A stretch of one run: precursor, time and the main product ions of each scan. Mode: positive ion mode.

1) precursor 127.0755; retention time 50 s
127.073	100
99.078	33
120.983	13
85.954	12
100.092	10
109.070	10

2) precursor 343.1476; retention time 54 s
163.074	100
105.036	20
164.080	13
163.031	13
163.018	11
91.056	7
123.109	7
199.103	6
157.078	6
169.120	6
189.025	5
165.060	5
211.096	5
197.076	5
314.232	4
283.009	4
325.986	4
331.189	4
341.053	4
295.084	4
199.068	4
171.100	4

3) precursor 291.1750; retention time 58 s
157.085	100
157.055	22
95.079	14
233.018	14
289.075	13
135.103	12
171.094	11
105.034	11
231.045	11
223.073	9

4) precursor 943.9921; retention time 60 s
943.989	100
668.942	11
901.913	10
337.079	8
427.809	7
565.980	7
631.111	6
678.965	6
565.915	5
903.855	5
651.109	5
565.837	4
479.764	4
628.167	3
710.958	2

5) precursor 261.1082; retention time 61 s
261.106	100
219.055	16
176.004	13
237.054	12
203.966	11
251.088	9
243.158	7

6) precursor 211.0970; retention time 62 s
149.060	100
211.100	73
105.036	36
149.034	33
105.024	28
193.081	27
167.076	10
105.000	7
189.047	5

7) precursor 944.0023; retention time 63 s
943.991	100
208.156	6
312.964	6
80.935	5
369.994	5
457.132	5
534.005	4
724.148	4
638.814	4
743.338	4
922.013	4
255.098	3
641.473	3
664.374	3
902.024	3
806.863	3
940.129	3
247.064	3
767.813	3
678.008	2
451.932	2
711.203	2

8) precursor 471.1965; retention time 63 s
337.097	100
338.113	21
157.081	11
113.072	10
255.014	8
282.152	7
233.081	7
233.030	7
222.072	7
295.081	7
261.090	6
106.955	6
235.067	6
261.115	6
339.106	5
337.213	5
338.065	5
453.244	4
334.061	4

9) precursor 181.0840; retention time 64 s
157.983	100
159.958	55
141.967	54
95.089	35

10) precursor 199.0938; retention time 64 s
199.095	100
181.077	32
105.032	22
137.090	16
197.008	11

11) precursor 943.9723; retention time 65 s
321.897	100
848.805	98
392.905	89
405.016	88
311.019	86
932.844	82
635.307	77
241.043	72
565.922	65
855.674	63
594.042	60
815.096	58
678.742	53
727.385	53
677.973	47
599.504	40
900.171	40
599.326	39
687.988	35
764.994	35
598.298	33
674.949	30

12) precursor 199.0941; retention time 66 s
199.095	100
175.966	18
136.082	16
183.142	14
105.036	14
181.123	11
123.076	10

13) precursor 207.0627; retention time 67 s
105.036	100
165.048	90
189.132	57
190.112	45

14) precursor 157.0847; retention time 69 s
157.082	100
129.088	6

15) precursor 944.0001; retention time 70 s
943.996	100
609.685	6
786.506	4
359.038	3
663.351	3
621.905	3
475.113	3
738.096	2
873.034	2
337.089	2
583.165	2
811.367	2
440.073	2
818.913	2
826.957	2
759.264	1

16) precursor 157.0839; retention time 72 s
157.082	100
155.066	11
121.048	9

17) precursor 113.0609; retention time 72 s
113.059	100
95.051	19
95.033	18

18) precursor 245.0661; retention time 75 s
217.076	100
235.083	78
199.054	56
189.107	53
173.022	43
201.086	40
185.049	39
239.066	36
143.081	35
200.062	35
217.007	30
235.031	30
218.057	28
235.058	22

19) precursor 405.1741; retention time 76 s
245.065	100
263.081	53
217.078	30
359.165	30
247.054	23
405.178	22
235.090	16
265.072	16
157.084	15
243.061	11
105.035	10
216.999	10
246.059	10
386.085	10
200.058	10
264.068	9
286.081	9
403.136	9
199.051	8
261.037	8
245.274	8
285.048	8

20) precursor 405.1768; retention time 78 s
245.070	100
263.083	62
405.179	54
217.074	42
359.166	42
264.081	18
263.033	17
264.064	17
199.061	16
246.081	14
360.168	14
341.173	12
361.173	10
181.057	10
269.020	9
402.960	9
357.155	9
183.042	8
306.111	8
174.917	8
227.031	8
342.170	7

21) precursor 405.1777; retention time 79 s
245.068	100
263.090	96
217.072	50
199.066	34
359.176	33
263.054	24
263.036	22
181.047	20
264.095	17
245.029	15
246.073	15
360.142	15
341.156	15
358.199	13
405.181	13
163.075	13
189.029	12
268.072	12
247.028	12
387.121	11
247.054	11
359.095	11

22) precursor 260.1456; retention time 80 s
171.096	100
217.073	91
119.046	43
97.101	38
149.069	31
162.064	31
180.089	29
207.182	29
199.050	28
237.086	28
96.991	28
132.080	27
143.094	27
132.100	26
125.094	25
200.064	24
235.087	23
225.124	23
205.018	20
243.015	19
181.033	18
182.056	17

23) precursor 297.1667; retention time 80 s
183.099	100
279.202	11
219.206	8
181.063	8
239.250	7
185.106	7
219.007	7
183.035	7
165.084	5
217.143	5
257.237	5
295.224	5
247.094	4
277.224	3

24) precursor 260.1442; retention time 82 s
217.077	100
199.062	83
171.080	79
180.095	65
162.082	53
143.108	40
199.026	34
125.095	27
162.049	22
198.101	22
126.097	22
200.072	20
181.041	18
181.063	16
219.072	16
235.091	15
243.030	14
245.945	14
179.022	13
257.076	13
244.021	9
159.192	8

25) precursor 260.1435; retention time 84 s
217.077	100
180.088	93
143.107	82
180.070	81
171.079	68
125.098	65
162.083	58
181.044	44
235.085	44
164.069	28
242.140	26
199.057	26
218.078	25
144.111	24
199.031	21
231.006	20
97.086	19
200.054	19
255.035	16
153.009	14
203.228	13
257.079	12

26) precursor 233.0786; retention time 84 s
199.137	100
115.054	88

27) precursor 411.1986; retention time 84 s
183.098	100
251.089	18
251.015	10
184.094	8
251.054	7
267.061	6
143.111	4
252.115	4
233.002	4
252.996	4
125.094	4
249.066	3
181.087	3
183.015	3
266.973	3
250.024	3

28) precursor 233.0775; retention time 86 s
233.076	100
116.078	7

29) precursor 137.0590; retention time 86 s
137.058	100
136.075	29
137.036	27
137.097	11
137.148	10

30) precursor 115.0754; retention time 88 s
115.078	100
97.059	14
93.039	5

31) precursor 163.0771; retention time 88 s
163.076	100
105.035	66
106.041	10
128.080	8

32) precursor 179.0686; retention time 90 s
179.066	100
137.059	18

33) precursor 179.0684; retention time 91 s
179.067	100
129.052	31
152.966	26
84.960	23
150.016	19
160.077	13
132.003	6

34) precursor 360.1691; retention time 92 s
163.078	100
105.033	23
164.077	15
296.167	13
243.061	9
183.101	8
177.053	8
143.095	7
315.115	7
261.045	6
164.015	5
260.996	5
217.115	4
320.727	3

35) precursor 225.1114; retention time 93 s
225.113	100
197.087	30
143.099	20
183.101	16
199.964	8

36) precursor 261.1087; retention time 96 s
261.108	100
84.051	20
215.028	16
215.048	14
217.071	14
217.786	11
143.086	11
207.135	10
244.118	10

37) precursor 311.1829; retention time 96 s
183.100	100
181.089	42
127.149	22
279.072	20
268.020	18
267.048	15
76.067	14
190.133	14
295.052	14
184.104	14
293.129	14
309.198	13
213.800	4

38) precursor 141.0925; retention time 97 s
141.091	100
123.079	19
113.095	13
95.091	10
97.061	10
123.061	6
116.005	5
97.046	5
95.076	5
107.091	4
114.088	4
100.090	4
99.082	4
98.072	3
131.973	3
131.956	3

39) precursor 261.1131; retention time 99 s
261.112	100
107.083	15
237.106	14
189.097	13
215.040	12
191.054	6

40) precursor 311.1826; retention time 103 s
183.097	100
152.074	27
85.098	24
151.041	22
249.069	21
189.070	19
183.067	19
293.289	17
181.086	16
229.072	16
151.078	15
293.222	15
309.133	14
295.153	14
261.045	11

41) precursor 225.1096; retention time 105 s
225.113	100
105.053	20
207.102	16
86.059	15
207.074	13
207.056	12

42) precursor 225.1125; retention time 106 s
225.110	100
185.079	7

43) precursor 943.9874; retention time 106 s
943.988	100
366.136	8
337.104	8
381.955	7
411.094	7
463.060	7
421.020	6
306.875	6
858.676	6
592.159	5
221.079	5
404.847	5
513.160	5
259.927	5
449.106	4
664.572	4
780.795	4
345.030	4
613.120	4
565.983	4
928.722	3
534.966	3

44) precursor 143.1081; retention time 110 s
143.108	100
125.096	53
97.104	18
107.089	18
126.104	14
91.057	13
113.939	12
126.079	7

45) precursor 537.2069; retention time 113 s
337.105	100
338.108	19
225.116	10
223.093	8
339.101	5

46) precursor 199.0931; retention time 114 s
199.096	100
173.030	12
181.093	8
158.966	5

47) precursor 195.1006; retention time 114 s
177.051	100

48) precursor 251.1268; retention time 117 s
137.056	100
177.091	13
110.972	12
155.070	12
138.066	10
155.057	10
215.131	9
138.041	8
211.089	5

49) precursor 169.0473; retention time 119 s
141.057	100
111.045	91
109.035	86
140.075	48
151.064	33
141.017	27

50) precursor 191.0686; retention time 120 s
121.964	100
173.115	83
174.116	66

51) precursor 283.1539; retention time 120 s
283.151	100
247.244	26
265.135	22
171.098	20
170.081	15
199.170	15
235.123	15
263.177	14
183.103	14
135.107	13
169.033	12
189.043	11
136.125	11
178.089	10
261.022	10
95.084	10
219.044	9
179.116	9
199.212	9
281.097	9
223.198	8
274.924	8

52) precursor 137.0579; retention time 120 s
137.059	100
90.950	9

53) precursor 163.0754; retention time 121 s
163.078	100
105.033	18
106.042	13

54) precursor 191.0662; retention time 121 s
191.068	100
105.021	11

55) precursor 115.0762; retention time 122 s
115.075	100
97.048	19

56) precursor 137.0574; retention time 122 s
137.059	100
111.079	19
99.068	15
93.074	13

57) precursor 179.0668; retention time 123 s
133.103	100
137.054	94
161.076	92

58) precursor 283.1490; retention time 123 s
283.151	100
171.103	22
177.085	11
177.042	10
281.119	10
265.248	9
97.086	8
105.032	8
121.108	8
172.093	7
281.149	7
265.149	7
153.045	7
215.056	7
219.964	7
259.032	7
205.124	6
113.058	6
209.178	6
135.102	6
161.062	6
192.178	6

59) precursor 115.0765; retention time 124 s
115.075	100
97.064	14

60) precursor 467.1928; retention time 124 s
309.134	100
337.078	81
256.116	65
337.111	62
233.078	54
449.119	53
371.971	43
219.060	42
463.179	41
339.116	38
297.140	31
449.208	29
337.168	26
423.283	24
371.398	23
380.003	23
431.005	13

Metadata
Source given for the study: environmental samples
Mass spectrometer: maXis
Run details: treatment: cadaver decomposition; method: reverse phase C18, positive ESI, maXis II; material: soil swab near human cadaver; setting: semi-arid steppe facility
Title: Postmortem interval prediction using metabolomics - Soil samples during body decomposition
